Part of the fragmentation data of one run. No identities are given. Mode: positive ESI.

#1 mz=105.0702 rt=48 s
105.070 100
105.034 20
104.981 3
104.725 2
105.328 1

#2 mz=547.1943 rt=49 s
337.103 100
338.100 20
233.076 14
339.117 7
203.136 7
338.065 5
337.033 4
267.067 3
250.923 3
203.110 3
399.065 3
478.160 2
204.102 2
200.985 2

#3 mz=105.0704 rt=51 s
105.069 100
105.034 41

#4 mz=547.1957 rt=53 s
337.103 100
338.106 25
233.080 14
337.037 8
340.116 4
365.156 4
232.168 3
229.054 3
213.260 3
281.131 3
149.050 3
309.152 3
365.130 3
356.287 3
449.026 3
185.063 2
233.039 2
340.997 2

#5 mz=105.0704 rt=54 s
105.069 100
103.032 5

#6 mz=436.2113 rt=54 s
122.095 100
105.070 56
337.113 15
123.103 12
233.077 12
295.053 8
170.047 7
247.021 7
106.078 6
282.105 6
245.135 6
337.088 6
223.075 5
338.104 5
102.047 5
408.848 5
122.156 5
434.180 4

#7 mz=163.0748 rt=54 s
105.030 100
93.872 19

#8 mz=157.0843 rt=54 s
157.084 100
157.050 16
156.727 11
156.451 7
157.023 6
157.450 5

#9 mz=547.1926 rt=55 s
337.103 100
338.111 19
233.077 13
339.112 4
338.051 4
337.024 3
203.143 3
130.065 2
339.080 2
365.152 2
364.023 2
373.197 2
449.100 2

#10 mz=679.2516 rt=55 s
365.135 100
337.102 43
366.141 24
338.110 9
367.137 4
339.107 3
338.076 2
366.061 2

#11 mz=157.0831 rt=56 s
157.083 100
139.114 26
116.974 20

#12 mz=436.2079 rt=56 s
122.095 100
337.105 14
233.080 13
105.066 12
265.124 12
106.064 10
415.116 10
123.099 9
124.100 9
293.106 9
229.145 9
106.051 9
293.053 8
195.088 8
388.039 7
261.111 7
418.212 7
371.089 6

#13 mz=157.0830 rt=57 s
157.083 100
99.048 13
106.991 11
97.066 10

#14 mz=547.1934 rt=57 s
337.103 100
338.100 16
233.079 12
234.073 4
339.110 3
336.989 2
338.050 2
231.158 2

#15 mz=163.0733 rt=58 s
105.031 100
105.000 38
106.038 37
137.878 27
145.085 27
122.054 15

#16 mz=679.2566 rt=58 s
365.135 100
337.103 66
366.138 16
338.108 14
339.088 3
367.142 2
337.027 2

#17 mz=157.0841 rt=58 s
157.084 100
97.068 6

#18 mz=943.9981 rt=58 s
944.001 100
321.934 16
396.145 14
211.020 11
747.978 11
609.731 11
337.126 10
445.222 10
470.798 10
506.192 10
468.180 9
500.442 9
781.965 8
453.879 7
892.072 7
900.495 7
520.971 5
679.976 5

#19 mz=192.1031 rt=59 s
128.107 100
105.025 14
128.076 11

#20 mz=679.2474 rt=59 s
365.132 100
337.106 48
366.144 24
338.105 12
367.134 4

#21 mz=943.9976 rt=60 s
944.002 100
458.081 12
518.969 12
658.962 11
257.048 10
408.092 10
374.039 9
677.911 9
565.972 9
777.064 9
677.992 8
625.038 8
770.955 8
337.120 8
403.955 6
678.953 6
789.998 6

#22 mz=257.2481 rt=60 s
257.247 100
161.136 20
241.054 20
134.071 19
177.152 19
221.148 19
240.103 18
221.185 18
164.078 16
104.990 16
170.989 16
189.006 14
197.009 13
103.062 13
187.164 12
193.070 11
189.048 10
200.000 10

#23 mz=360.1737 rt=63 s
163.075 100
164.078 46
105.035 23
165.080 15
263.027 12
164.044 10
331.013 10
245.056 9
162.995 9
105.069 7
159.071 7
343.156 7
274.238 6
245.129 5
272.108 5
163.168 4
358.214 3
313.205 2

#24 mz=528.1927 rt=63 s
214.086 100
215.090 20
216.089 20
337.102 17
214.038 12
150.089 10
233.078 8
213.979 7
400.092 6
327.161 6
338.134 6
338.114 5
215.051 5
184.089 5
272.074 5
215.024 5
368.071 5
365.112 5

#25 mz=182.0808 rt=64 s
182.078 100
159.970 70
165.098 22
177.968 19
88.952 19
105.025 18
112.091 17
157.962 17
159.937 16
165.051 15
97.970 14
171.108 13
141.966 12
155.112 12
160.098 7

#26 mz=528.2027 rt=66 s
214.082 100
215.083 11
214.012 11
337.068 8
160.993 7
234.081 7
511.400 6
481.768 6
187.115 6
275.111 6
317.211 5
187.096 5
251.076 5
285.018 5
356.055 5
150.086 5
365.071 5
315.020 4

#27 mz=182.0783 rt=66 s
182.075 100
159.973 37
177.985 21
110.060 16
139.851 15
165.090 15
147.081 13

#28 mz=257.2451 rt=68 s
257.248 100
229.009 23
181.120 20
241.190 17
220.215 16
149.108 16
105.027 15
163.089 15
197.073 15
125.061 15
178.056 14
166.072 14
195.113 14
239.169 14
117.093 12
215.140 12
89.057 12
219.220 12

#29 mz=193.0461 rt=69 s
122.065 100

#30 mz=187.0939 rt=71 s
187.091 100
142.071 11
160.082 9
164.976 8
146.963 8
141.094 8
159.971 8
118.063 7
169.089 7
169.134 6
169.072 6
181.976 3

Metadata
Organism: Homo sapiens
Acquired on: maXis
Method: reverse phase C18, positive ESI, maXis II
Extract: 80% methanol
Material: skin swab
Clinical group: deceased
Treatment: decomposition of donor body outdoors
Dataset: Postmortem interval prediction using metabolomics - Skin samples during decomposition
